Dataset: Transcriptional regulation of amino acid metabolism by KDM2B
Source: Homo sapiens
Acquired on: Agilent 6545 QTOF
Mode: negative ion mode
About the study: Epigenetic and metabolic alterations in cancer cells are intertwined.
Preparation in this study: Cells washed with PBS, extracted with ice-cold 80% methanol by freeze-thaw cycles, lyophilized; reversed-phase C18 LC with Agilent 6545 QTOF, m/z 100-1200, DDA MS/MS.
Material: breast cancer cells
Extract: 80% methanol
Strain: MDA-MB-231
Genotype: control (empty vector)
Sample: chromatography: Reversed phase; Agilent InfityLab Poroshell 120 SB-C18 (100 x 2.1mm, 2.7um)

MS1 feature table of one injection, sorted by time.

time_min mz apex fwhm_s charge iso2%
1.30 379.0832 6.6e4 5 - -
1.30 131.0336 6.3e4 6 - -
1.30 245.9792 5.6e4 3 - -
1.31 366.0574 2.8e5 6 - -
1.31 153.8674 2.2e5 5 - -
1.31 155.8644 1.4e5 5 - -
1.31 282.7779 1.3e5 7 - -
1.31 283.0784 1.2e5 4 - -
1.31 685.0080 1.1e5 6 - -
1.31 570.4095 7.5e4 4 - -
1.31 511.4510 7.3e4 8 - -
1.31 541.4297 7.2e4 4 - -
1.31 346.0723 6.2e4 7 - -
1.31 281.9559 6.2e4 3 - -
1.31 366.8743 5.9e4 4 - -
1.31 664.8954 5.6e4 3 - -
1.31 167.8356 5.3e4 3 - -
1.32 201.8014 3.5e5 5 - -
1.32 161.0445 3.4e5 26 - -
1.32 164.8349 2.9e5 10 - -
1.32 190.0712 2.6e5 8 - -
1.32 344.0754 1.9e5 7 - -
1.32 352.7836 1.7e5 4 - -
1.32 193.8147 1.5e5 8 - -
1.32 286.9338 1.2e5 6 - -
1.32 458.9482 1.1e5 7 - -
1.32 459.9697 1.1e5 6 - -
1.32 544.9362 8.9e4 7 - -
1.32 368.0541 7.8e4 6 - -
1.32 436.9661 5.8e4 4 - -
1.32 188.0198 5.3e4 3 - -
1.32 376.0184 5.1e4 4 - -
1.32 759.1270 5.0e4 3 - -
1.32 532.6979 4.9e4 3 - -
1.32 538.8902 4.8e4 4 - -
1.32 590.6569 3.9e4 4 - -
1.33 324.7623 3.0e5 7 - -
1.33 384.7180 2.3e5 7 - -
1.33 242.9847 2.3e5 3 - -
1.33 410.7423 1.8e5 6 - -
1.33 522.9543 1.5e5 8 - -
1.33 442.6773 1.2e5 6 - -
1.33 246.9157 9.7e4 6 - -
1.33 468.7019 9.3e4 3 - -
1.33 382.7215 9.0e4 7 - -
1.33 290.9693 8.6e4 3 - -
1.33 269.0545 8.2e4 5 - -
1.33 530.7009 8.1e4 3 - -
1.33 296.8952 7.8e4 10 - -
1.33 528.6566 7.7e4 5 - -
1.33 480.4510 7.4e4 6 - -
1.33 278.9615 7.1e4 3 - -
1.33 602.8964 6.9e4 4 - -
1.33 480.9305 6.6e4 5 - -
1.33 308.9781 6.5e4 7 - -
1.33 520.6518 5.4e4 4 - -
1.33 440.6797 4.5e4 4 - -
1.34 360.9712 3.1e5 7 - -
1.34 587.0300 2.3e5 23 - -
1.34 287.0524 2.2e5 8 - -
1.34 805.9756 2.1e5 8 1 30
1.34 234.9922 1.8e5 3 - -
1.34 704.0514 1.4e5 9 - -
1.34 178.0362 1.2e5 4 - -
1.34 224.9332 1.2e5 8 - -
1.34 226.9489 1.1e5 6 - -
1.34 508.4092 1.0e5 5 - -
1.34 510.4293 1.0e5 6 - -
1.34 502.6337 1.0e5 5 - -
1.34 209.0233 9.5e4 3 - -
1.34 500.6357 7.7e4 6 3 -
1.34 294.9483 7.4e4 3 - -
1.34 236.9891 7.4e4 3 - -
1.34 569.3873 6.3e4 5 - -
1.34 567.0526 5.7e4 6 - -
1.34 267.9631 5.6e4 6 - -
1.34 597.3676 5.4e4 4 - -
1.34 921.8925 4.1e4 4 - -
1.34 247.9762 3.9e4 4 - -
1.35 149.0443 2.3e5 8 - -
1.35 424.9775 2.2e5 8 - -
1.35 205.8390 1.7e5 6 - -
1.35 482.9353 1.7e5 5 - -
1.35 425.0813 1.6e5 5 - -
1.35 274.1047 1.3e5 6 - -
1.35 460.9545 1.3e5 6 - -
1.35 444.6741 1.3e5 3 - -
1.35 863.9314 1.2e5 6 1 74
1.35 114.0547 1.2e5 8 - -
1.35 208.0280 1.1e5 6 - -
1.35 537.3878 1.1e5 5 - -
1.35 418.9295 8.8e4 7 - -
1.35 539.4094 8.8e4 6 2 -
1.35 717.0185 8.1e4 5 - -
1.35 470.9828 8.0e4 11 - -
1.35 507.4103 7.8e4 5 - -
1.35 202.0716 7.7e4 5 - -
1.35 289.0696 7.6e4 4 - -
1.35 644.9896 7.4e4 7 - -
1.35 509.4301 7.3e4 8 - -
1.35 368.9995 7.3e4 7 - -
1.35 560.5916 6.4e4 6 - -
1.35 479.4290 6.2e4 4 - -
1.35 568.3881 6.1e4 6 - -
1.35 484.9334 5.6e4 4 - -
1.35 566.3676 5.3e4 4 - -
1.35 400.6924 4.9e4 6 - -
1.35 578.3565 4.7e4 3 - -
1.35 577.3579 4.6e4 4 - -
1.35 476.8883 4.5e4 4 - -
1.35 759.9483 4.5e4 3 - -
1.35 542.8904 4.5e4 5 - -
1.35 316.8321 4.1e4 5 - -
1.35 919.8470 4.0e4 4 - -
1.35 923.8912 4.0e4 4 - -
1.36 801.9324 2.1e5 5 1 89
1.36 628.5574 1.7e5 4 - -
1.36 140.9116 1.6e5 6 - -
1.36 207.8360 1.5e5 6 - -
1.36 148.0062 1.0e5 5 - -
1.36 567.3662 9.6e4 3 - -
1.36 658.0372 9.4e4 4 - -
1.36 861.8879 8.5e4 4 - -
1.36 538.3866 7.8e4 6 - -
1.36 644.0306 7.6e4 4 - -
1.36 715.9935 7.1e4 3 - -
1.36 859.8931 6.6e4 4 - -
1.36 540.8942 6.4e4 6 - -
1.36 535.3669 6.1e4 4 - -
1.36 506.3872 5.7e4 3 - -
1.36 558.5956 5.7e4 5 - -
1.36 447.0625 5.5e4 3 - -
1.36 380.0161 5.4e4 5 - -
1.36 737.0259 4.6e4 4 - -
1.36 548.3784 4.3e4 3 - -
1.36 579.3787 4.1e4 3 - -
1.36 598.3673 4.0e4 5 - -
1.36 564.3471 3.8e4 4 - -
1.38 218.8732 2.0e5 6 - -
1.38 657.0369 1.5e5 6 2 -
1.38 677.0477 7.8e4 4 - -
1.38 688.5376 7.2e4 4 - -
1.38 209.8333 6.1e4 5 - -
1.38 119.9457 5.1e4 4 - -
1.38 409.0759 4.4e4 5 - -
1.38 588.0329 4.4e4 5 - -
1.39 218.0662 3.4e5 6 - -
1.39 656.0761 1.4e5 7 - -
1.39 696.0456 1.3e5 5 - -
1.39 162.9769 1.1e5 9 - -
1.39 357.1043 1.1e5 4 - -
1.39 418.1126 8.4e4 4 - -
1.39 230.8993 7.7e4 3 - -
1.39 707.9970 7.2e4 6 - -
1.39 238.9311 6.3e4 3 - -
1.39 478.4312 4.0e4 5 - -
1.40 578.0143 3.4e5 3 - -
1.40 589.0046 1.9e5 2 - -
1.40 669.9117 1.5e5 10 - -
1.40 665.8717 1.4e5 3 - -
1.40 655.0690 6.6e4 10 - -
1.40 539.1397 6.1e4 4 - -
1.40 200.0556 6.0e4 9 - -
1.40 580.1656 5.3e4 5 - -
1.40 622.0691 4.9e4 4 - -
1.41 549.9533 3.8e5 10 - -
1.41 647.9292 3.7e5 10 - -
1.41 565.9201 3.1e5 3 - -
1.41 189.0203 2.9e5 3 - -
1.41 380.0038 2.9e5 3 - -
1.41 192.0329 2.2e5 6 - -
1.41 247.0935 1.9e5 5 - -
1.41 456.0761 1.7e5 6 2 -
1.41 595.9588 1.4e5 13 - -
1.41 487.9881 1.4e5 3 - -
1.41 158.0132 1.4e5 5 - -
1.41 712.4948 1.3e5 3 - -
1.41 683.5016 1.3e5 3 - -
1.41 538.5312 1.2e5 2 - -
1.41 723.4849 1.0e5 3 - -
1.41 404.9996 1.0e5 8 - -
1.41 326.0653 9.8e4 3 - -
1.41 380.1200 9.0e4 3 - -
1.41 601.0098 7.9e4 6 - -
1.41 438.0826 7.6e4 3 - -
1.41 188.0241 7.0e4 3 - -
1.41 229.0826 5.9e4 3 - -
1.41 752.4768 5.6e4 3 - -
1.41 555.9878 5.2e4 4 - -
1.41 654.0960 5.2e4 4 - -
1.41 136.0320 5.0e4 3 - -
1.41 1020.9440 4.7e4 4 - -
1.42 547.9568 3.7e5 3 - -
1.42 132.0291 3.6e5 3 - -
1.42 243.0274 3.6e5 3 - -
1.42 580.0490 3.0e5 3 - -
1.42 515.9913 2.7e5 4 - -
1.42 386.0168 2.1e5 3 - -
1.42 918.9987 1.9e5 4 - -
1.42 616.0243 1.7e5 3 - -
1.42 477.9831 1.7e5 3 - -
1.42 420.0224 1.6e5 3 - -
1.42 573.9503 1.5e5 3 - -
1.42 233.0776 1.5e5 2 - -
1.42 771.0554 1.5e5 3 - -
1.42 476.0235 1.5e5 3 - -
1.42 336.0508 1.3e5 3 - -
1.42 517.9679 1.2e5 3 - -
1.42 465.9822 1.1e5 6 - -
1.42 605.0747 1.1e5 3 - -
1.42 514.0253 1.0e5 3 - -
1.42 575.9499 8.3e4 4 - -
1.42 528.4719 6.6e4 6 - -
1.42 851.0237 6.3e4 3 - -
1.42 452.9963 4.6e4 8 - -
1.43 482.9621 3.8e5 13 - -
1.43 869.0485 3.2e5 3 1 -
1.43 976.9822 2.8e5 3 1 -
1.43 119.0337 2.7e5 6 - -
1.43 891.0317 2.6e5 3 - -
1.43 207.0503 2.3e5 18 - -
1.43 521.9587 2.1e5 6 - -
1.43 497.1027 1.7e5 4 - -
1.43 102.0182 1.6e5 6 - -
1.43 482.1028 1.4e5 3 - -
1.43 216.0190 1.4e5 5 - -
1.43 543.9448 1.3e5 10 - -
1.43 998.9663 1.2e5 3 - -
1.43 627.9222 8.4e4 4 - -
1.43 1034.9663 8.2e4 5 - -
1.43 970.9934 8.0e4 3 - -
1.43 741.4852 7.2e4 4 - -
1.43 623.0587 6.6e4 3 - -
1.43 745.9072 6.2e4 3 - -
1.43 265.0374 5.9e4 4 - -
1.43 532.4447 4.9e4 8 - -
1.45 598.0223 3.5e5 3 - -
1.45 463.9996 3.4e5 6 1 -
1.45 750.0580 1.7e5 3 - -
1.45 561.9773 1.7e5 5 - -
1.45 762.0776 1.3e5 4 - -
1.45 949.0136 1.2e5 3 - -
1.45 830.0261 1.1e5 5 - -
1.45 510.0048 9.8e4 5 - -
1.45 701.9882 8.2e4 10 - -
1.45 800.0272 7.0e4 3 - -
1.45 663.9671 6.3e4 3 - -
1.45 492.4607 6.1e4 5 - -
1.45 1056.9483 6.0e4 4 - -
1.45 208.0820 5.2e4 14 - -
1.45 294.0056 4.3e4 3 - -
1.46 445.0208 2.2e5 3 - -
1.46 222.9830 1.9e5 3 - -
1.46 352.0322 1.9e5 3 - -
1.46 408.9767 1.9e5 3 - -
1.46 253.9869 1.7e5 5 - -
1.46 501.9744 1.3e5 6 1 -
1.46 620.0027 1.2e5 3 - -
1.46 539.9943 1.2e5 5 - -
1.46 772.0414 1.2e5 3 - -
1.46 312.9290 9.1e4 4 - -
1.46 304.9916 8.5e4 3 - -
1.46 784.0607 7.8e4 4 - -
1.46 406.9325 6.7e4 3 - -
1.46 567.0524 6.6e4 11 - -
1.46 531.9867 3.8e4 6 - -
1.47 250.9285 3.2e5 5 - -
1.47 421.0069 3.1e5 4 1 -
1.47 272.9105 2.5e5 3 - -
1.47 485.1012 2.5e5 6 - -
1.47 391.0157 2.3e5 5 - -
1.47 144.0289 2.1e5 5 - -
1.47 438.9466 1.6e5 4 1 54
1.47 705.9556 1.5e5 3 - -
1.47 308.8877 1.3e5 3 - -
1.47 280.9425 1.1e5 4 - -
1.47 368.9576 1.1e5 3 - -
1.47 873.9914 9.2e4 3 - -
1.47 852.0093 9.1e4 6 - -
1.47 504.9434 8.6e4 13 - -
1.47 372.9320 8.1e4 3 - -
1.47 536.9911 7.5e4 3 - -
1.47 764.0506 7.5e4 4 - -
1.47 595.0568 6.9e4 4 - -
1.47 126.0184 6.8e4 4 - -
1.47 350.9498 6.7e4 4 - -
1.47 354.9212 6.6e4 3 - -
1.47 579.9147 6.6e4 6 - -
1.47 255.9841 6.4e4 3 - -
1.47 370.8876 5.2e4 4 - -
1.47 803.9315 4.6e4 6 - -
1.47 412.9987 4.2e4 3 - -
1.47 359.0052 4.2e4 3 - -
1.47 767.8878 3.8e4 6 - -
1.48 607.9112 3.1e5 11 - -
1.48 288.0534 2.5e5 3 - -
1.48 302.0495 2.3e5 3 - -
1.48 235.0264 2.2e5 5 - -
1.48 111.0185 2.1e5 6 - -
1.48 587.9270 1.6e5 13 - -
1.48 328.8724 1.4e5 3 - -
1.48 330.8689 1.4e5 3 - -
1.48 667.8682 9.0e4 6 - -
1.48 390.8726 8.6e4 3 - -
1.48 297.0705 7.5e4 6 - -
1.48 386.8310 7.4e4 3 - -
1.48 346.0212 7.1e4 5 - -
1.48 360.0090 6.0e4 3 - -
1.48 234.0299 5.8e4 3 - -
1.48 594.8771 5.7e4 11 - -
1.48 496.9045 5.5e4 3 - -
1.48 162.0220 5.0e4 5 - -
1.48 648.9314 4.6e4 7 - -
1.48 697.0052 3.9e4 3 - -
1.49 206.0010 2.9e5 4 - -
1.49 261.9633 2.1e5 4 - -
1.49 266.0050 1.8e5 4 - -
1.49 247.9763 1.5e5 5 - -
1.49 244.0221 1.5e5 4 - -
1.49 263.9603 1.1e5 4 - -
1.49 104.0338 8.2e4 9 - -
1.49 269.9587 8.1e4 4 - -
1.49 287.0565 7.3e4 3 - -
1.49 644.9891 6.5e4 7 - -
1.49 319.9218 6.2e4 4 - -
1.49 496.1183 6.0e4 4 - -
1.49 271.9918 5.8e4 4 - -
1.49 727.8689 5.2e4 6 - -
1.49 321.9188 5.1e4 4 - -
1.49 337.0551 4.5e4 4 - -
1.50 98.0233 2.1e5 6 - -
1.50 182.0215 1.2e5 4 - -
1.50 286.0700 1.0e5 5 - -
1.50 244.9232 7.6e4 15 - -
1.50 390.7572 6.0e4 6 - -
1.50 617.9400 5.7e4 10 - -
1.50 723.8304 4.8e4 4 - -
1.50 292.8274 3.8e4 7 - -
1.51 268.8013 3.7e5 6 - -
1.51 189.0332 2.4e5 4 - -
1.51 208.8443 2.3e5 6 - -
1.51 222.9150 1.4e5 8 - -
1.51 328.8042 1.1e5 4 - -
1.51 609.9091 1.0e5 11 - -
1.51 276.8321 1.0e5 6 - -
1.51 326.7601 9.9e4 6 - -
1.51 332.8458 8.3e4 5 - -
1.51 228.0637 8.3e4 17 - -
1.51 236.8655 6.8e4 8 - -
1.51 314.8352 6.1e4 5 - -
1.51 324.7623 5.9e4 5 - -
1.51 258.8733 5.5e4 6 - -
1.51 284.7746 5.5e4 5 - -
1.51 725.8256 4.2e4 7 - -
1.51 294.8242 4.1e4 5 - -
1.51 137.0232 3.9e4 6 - -
1.51 601.9034 3.9e4 8 - -
1.53 231.0983 3.4e5 4 1 -
1.53 251.9684 3.0e5 4 - -
1.53 210.8417 2.9e5 6 - -
1.53 272.8426 2.8e5 4 - -
1.53 134.9420 2.6e5 5 - -
1.53 159.0094 2.6e5 11 - -
1.53 266.8041 2.4e5 6 - -
1.53 238.9311 2.0e5 9 - -
1.53 330.8017 1.5e5 4 - -
1.53 218.8733 1.5e5 6 - -
1.53 274.8877 1.5e5 5 - -
1.53 178.0171 1.5e5 4 - -
1.53 228.9023 1.4e5 9 - -
1.53 220.8706 1.4e5 6 - -
1.53 234.8940 1.4e5 10 - -
1.53 278.8297 1.2e5 6 - -
1.53 230.8994 1.1e5 7 - -
1.53 306.9188 1.1e5 6 - -
1.53 288.8589 1.0e5 6 - -
1.53 298.8876 9.4e4 6 - -
1.53 218.0350 8.9e4 11 - -
1.53 388.7592 8.1e4 4 - -
1.53 119.9455 7.7e4 8 - -
1.53 296.8891 7.7e4 6 - -
1.53 675.9782 6.3e4 4 - -
1.53 199.0370 5.8e4 4 - -
1.53 301.0179 5.5e4 4 - -
1.53 290.9033 5.5e4 6 - -
1.53 364.8778 5.4e4 6 - -
1.53 334.8431 5.4e4 5 - -
1.53 374.9066 5.3e4 8 - -
1.53 318.8768 5.2e4 6 - -
1.53 384.7179 5.2e4 4 - -
1.53 174.0292 5.1e4 4 - -
1.53 336.7883 4.7e4 5 - -
1.53 540.8947 4.5e4 7 - -
1.53 354.8490 4.4e4 3 - -
1.53 118.9293 3.8e4 8 - -
1.53 359.1681 3.8e4 3 - -
1.54 204.9693 3.7e5 3 - -
1.54 264.9730 3.2e5 4 - -
1.54 282.9137 2.5e5 4 - -
1.54 286.9556 1.7e5 3 - -
